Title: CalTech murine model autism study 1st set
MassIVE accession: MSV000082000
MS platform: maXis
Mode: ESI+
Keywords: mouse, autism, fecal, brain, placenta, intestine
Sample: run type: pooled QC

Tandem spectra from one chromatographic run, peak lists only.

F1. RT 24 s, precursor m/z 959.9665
big peaks: 959.968. mid-size peaks: 182.088, 364.019, 463.005, 553.858, 564.392, 634.495, 666.547, 721.411, 743.038, 836.931. small peaks: 143.907, 159.027, 335.071, 523.855, 618.876, 622.857, 633.088, 653.486, 665.769, 766.647, 904.441.

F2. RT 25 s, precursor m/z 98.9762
big peaks: 98.978. small peaks: 97.970.

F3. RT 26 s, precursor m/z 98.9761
big peaks: 98.977. small peaks: 98.057.

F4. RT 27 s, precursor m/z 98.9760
big peaks: 98.977. small peaks: 98.510, 98.759.

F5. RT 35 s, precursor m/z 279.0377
big peaks: 158.998, 177.007, 195.027, 237.032, 255.044. mid-size peaks: 98.976, 99.983, 149.019, 150.016, 150.052, 157.050, 174.015, 174.965, 175.053, 176.021, 199.012, 207.017, 211.065, 213.982, 234.977, 242.059, 251.871.

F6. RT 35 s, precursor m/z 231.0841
big peaks: 207.024, 231.085. mid-size peaks: 100.998, 140.006, 142.952, 143.022, 157.989, 166.080, 187.016, 189.972, 190.968, 191.002, 212.929. small peaks: 102.969, 113.967, 149.959, 184.940, 185.986, 189.021, 191.967, 195.096, 227.904.

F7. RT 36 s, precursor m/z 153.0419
big peaks: 153.040. mid-size peaks: 130.961, 137.013, 140.959. small peaks: 109.991, 134.941, 136.037, 136.930, 148.969.

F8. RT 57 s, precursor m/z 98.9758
big peaks: 98.975. small peaks: 98.398, 98.881.

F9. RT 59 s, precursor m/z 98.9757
big peaks: 98.975. small peaks: 97.993.

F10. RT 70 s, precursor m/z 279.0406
big peaks: 158.998, 177.009, 195.020, 237.027. mid-size peaks: 93.073, 98.979, 107.051, 116.927, 116.991, 143.015, 148.989, 165.008, 167.955, 178.010, 192.978, 206.998, 219.021, 235.988, 272.863, 277.197. small peaks: 188.985, 259.970.

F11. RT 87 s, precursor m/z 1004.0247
big peaks: 943.986. mid-size peaks: 89.106, 472.063, 763.799, 824.278, 887.360. small peaks: 274.742, 308.297, 538.909, 544.830, 568.397, 593.697, 661.763, 662.052, 721.209, 728.901, 748.806, 766.753, 792.708, 819.848, 922.025, 944.982.

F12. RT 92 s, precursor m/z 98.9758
big peaks: 98.976.

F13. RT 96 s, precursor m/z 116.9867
big peaks: 98.975, 116.984. small peaks: 115.007.

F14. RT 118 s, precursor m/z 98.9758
big peaks: 98.976.

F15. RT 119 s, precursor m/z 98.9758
big peaks: 98.976.

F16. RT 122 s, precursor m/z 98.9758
big peaks: 98.975.

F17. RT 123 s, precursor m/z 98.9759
big peaks: 98.976. small peaks: 85.924.

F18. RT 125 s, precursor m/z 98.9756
big peaks: 98.976.

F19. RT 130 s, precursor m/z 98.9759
big peaks: 98.975.

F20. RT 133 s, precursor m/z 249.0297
big peaks: 98.974, 189.008, 207.017, 225.030. mid-size peaks: 160.988, 208.024, 221.033, 221.054. small peaks: 142.952, 145.006, 156.980, 159.083, 177.023, 178.914, 179.036, 188.905, 193.164, 206.976, 211.157, 224.988, 225.958, 228.944.

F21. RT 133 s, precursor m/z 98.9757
big peaks: 98.975. small peaks: 94.993.

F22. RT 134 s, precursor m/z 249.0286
big peaks: 189.010, 191.008, 207.018. mid-size peaks: 98.977, 136.069, 143.005, 152.037, 155.979, 160.910, 161.013, 191.030, 200.015, 203.020, 206.020, 208.033, 225.032, 227.002, 227.953, 230.998. small peaks: 177.020, 178.987, 190.064.

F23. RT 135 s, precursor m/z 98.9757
big peaks: 98.976. small peaks: 97.963.

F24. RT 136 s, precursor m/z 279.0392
big peaks: 98.977, 158.997, 195.017. mid-size peaks: 130.999, 135.114, 137.093, 143.002, 165.006, 165.126, 165.992, 174.985, 187.148, 189.006, 190.998, 191.023, 219.010, 237.026, 255.036. small peaks: 173.990, 192.978, 200.070, 207.050.

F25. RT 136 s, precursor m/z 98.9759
big peaks: 98.976. small peaks: 98.073.

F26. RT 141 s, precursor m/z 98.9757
big peaks: 98.976. small peaks: 97.955.

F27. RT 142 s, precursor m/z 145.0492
big peaks: 98.975, 116.986. mid-size peaks: 99.047, 124.039. small peaks: 84.959, 127.955, 145.050.

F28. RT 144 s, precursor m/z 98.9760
big peaks: 98.976.

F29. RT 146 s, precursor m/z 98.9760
big peaks: 98.976. small peaks: 87.008.

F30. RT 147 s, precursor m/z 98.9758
big peaks: 98.976. small peaks: 98.079.

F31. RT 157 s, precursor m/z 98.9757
big peaks: 98.976. small peaks: 98.060, 98.954.

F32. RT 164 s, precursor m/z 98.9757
big peaks: 98.976. small peaks: 89.513.

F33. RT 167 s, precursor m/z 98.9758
big peaks: 98.976. small peaks: 97.997.

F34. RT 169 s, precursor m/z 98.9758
big peaks: 98.976.

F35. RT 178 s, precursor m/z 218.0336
big peaks: 98.975, 177.007, 195.019. mid-size peaks: 80.999, 116.985, 134.995, 142.954, 155.978, 156.982, 157.010, 158.011, 158.999, 173.986, 174.983, 211.994. small peaks: 129.979, 145.969, 150.969, 157.975, 194.929, 195.988, 198.007.

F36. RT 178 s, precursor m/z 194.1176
big peaks: 194.119. mid-size peaks: 98.975, 132.958, 135.045, 171.991, 174.971. small peaks: 109.989, 110.971, 130.964, 148.001, 148.973, 150.932, 152.926, 153.977, 170.016, 175.024, 176.992, 179.053, 180.982, 182.944, 183.020, 185.048.

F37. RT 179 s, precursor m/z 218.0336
big peaks: 98.976, 116.987, 158.995, 177.010, 195.018. mid-size peaks: 134.996, 140.003, 150.965, 156.974, 157.955, 158.919, 161.033, 165.010, 173.986, 174.997, 176.026, 187.991, 194.017, 197.015, 199.941, 202.150, 214.991.

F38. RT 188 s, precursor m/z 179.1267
big peaks: 119.047, 179.124. mid-size peaks: 81.069, 91.053, 98.975, 128.024, 131.029, 154.970, 155.026, 161.006, 164.962, 175.114. small peaks: 116.982, 117.030, 144.037, 155.979.

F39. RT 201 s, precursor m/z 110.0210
big peaks: 87.005. mid-size peaks: 77.000, 82.995, 96.010, 99.015, 99.944. small peaks: 98.001.

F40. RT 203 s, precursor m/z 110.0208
big peaks: 78.003, 87.004, 99.014, 105.013. mid-size peaks: 96.000, 97.011.

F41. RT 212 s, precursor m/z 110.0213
big peaks: 86.009, 86.989, 87.007, 95.995, 96.010, 99.015, 99.953.

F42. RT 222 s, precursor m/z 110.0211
big peaks: 78.000, 87.006, 99.015. mid-size peaks: 77.002, 88.960, 96.010, 99.946, 108.015.

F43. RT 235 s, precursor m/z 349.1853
big peaks: 349.184. mid-size peaks: 140.080, 334.064. small peaks: 206.949, 228.947, 231.014, 250.950, 257.014, 265.306, 287.107, 297.228, 307.953, 310.979, 316.962, 326.967, 347.192.

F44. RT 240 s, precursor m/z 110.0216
big peaks: 77.998, 87.004. mid-size peaks: 79.002, 86.007, 87.123, 89.949, 96.009, 97.007, 98.013, 104.995.

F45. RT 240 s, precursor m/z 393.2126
big peaks: 393.209. mid-size peaks: 84.079, 149.020, 192.992, 211.089, 253.866, 290.956, 308.984, 319.201, 325.052, 335.162, 346.019, 346.174, 355.212, 364.942, 365.205. small peaks: 150.027, 176.949, 216.082, 274.029, 373.131, 373.882.

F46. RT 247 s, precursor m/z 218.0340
big peaks: 98.979, 99.043, 129.996, 152.995, 157.031, 158.997, 161.102, 166.976, 173.035, 173.983, 175.973, 176.935, 177.010, 179.110, 181.046, 186.924, 191.990, 194.977, 195.012, 196.945, 201.002. mid-size peaks: 131.980.

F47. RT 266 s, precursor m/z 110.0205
big peaks: 87.004, 96.008, 99.015. mid-size peaks: 85.993, 86.008, 86.021, 88.004, 105.019, 107.014.

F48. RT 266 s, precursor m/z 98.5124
big peaks: 87.005. mid-size peaks: 96.007, 96.078.

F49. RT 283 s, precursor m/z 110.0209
big peaks: 81.960, 81.999, 84.016, 87.005, 95.014, 96.012, 97.025, 108.004. mid-size peaks: 98.977.

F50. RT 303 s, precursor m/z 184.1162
big peaks: 141.961, 156.140, 159.969, 161.100, 184.113. mid-size peaks: 77.007, 81.071, 98.965, 99.979, 140.001, 140.970, 141.006, 142.956, 144.159, 151.048, 156.010, 160.077, 162.038, 162.104, 163.118, 178.988, 182.064.

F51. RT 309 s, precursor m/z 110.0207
big peaks: 77.004, 86.006, 87.002, 96.013, 99.012.

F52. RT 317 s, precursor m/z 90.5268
big peaks: 87.005, 88.023. mid-size peaks: 79.018.

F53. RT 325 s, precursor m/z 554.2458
big peaks: 554.248. mid-size peaks: 518.227, 531.494, 536.238, 537.237. small peaks: 163.980, 258.192, 387.047, 403.806, 414.067, 458.123, 458.940, 465.119, 493.277, 506.236, 519.220, 519.508, 519.969, 528.487, 537.489, 538.231, 548.494.

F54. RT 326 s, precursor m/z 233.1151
big peaks: 233.113. mid-size peaks: 175.116, 191.017. small peaks: 117.964, 119.016, 133.006, 166.989, 182.977, 192.987, 197.147, 202.999, 208.975, 231.082.

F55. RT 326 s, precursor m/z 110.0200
big peaks: 87.004, 99.014. mid-size peaks: 76.999, 86.006, 96.009, 98.948, 99.091, 99.863, 107.019.

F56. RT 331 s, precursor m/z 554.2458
big peaks: 536.239, 554.247. mid-size peaks: 264.018, 519.230, 552.237. small peaks: 232.954, 233.026, 243.999, 245.004, 296.060, 297.996, 300.284, 380.676, 393.047, 422.917, 451.495, 473.766, 500.219, 518.222, 531.496, 537.243, 551.310.

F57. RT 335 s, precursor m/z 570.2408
big peaks: 570.238. mid-size peaks: 552.230, 554.288. small peaks: 89.065, 163.966, 212.150, 224.105, 225.976, 264.045, 340.980, 341.947, 367.123, 383.266, 397.102, 400.195, 424.211, 469.180, 531.035, 535.988, 553.232, 554.249, 560.185.

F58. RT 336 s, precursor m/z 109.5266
big peaks: 87.004, 96.010. mid-size peaks: 78.000, 95.014, 97.028, 97.880. small peaks: 100.944.

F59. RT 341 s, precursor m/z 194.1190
big peaks: 135.047, 194.118. mid-size peaks: 133.099, 146.107, 146.947, 168.030. small peaks: 83.021, 98.988, 118.851, 121.065, 121.100, 136.045, 162.101.

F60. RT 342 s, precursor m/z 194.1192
big peaks: 135.045, 194.117. mid-size peaks: 83.028. small peaks: 76.968, 98.989, 114.949, 123.079, 137.039, 143.089, 148.002, 148.031, 149.020, 153.014, 164.984, 165.065, 176.016, 177.018, 178.098, 178.991, 183.018, 185.089, 188.968.
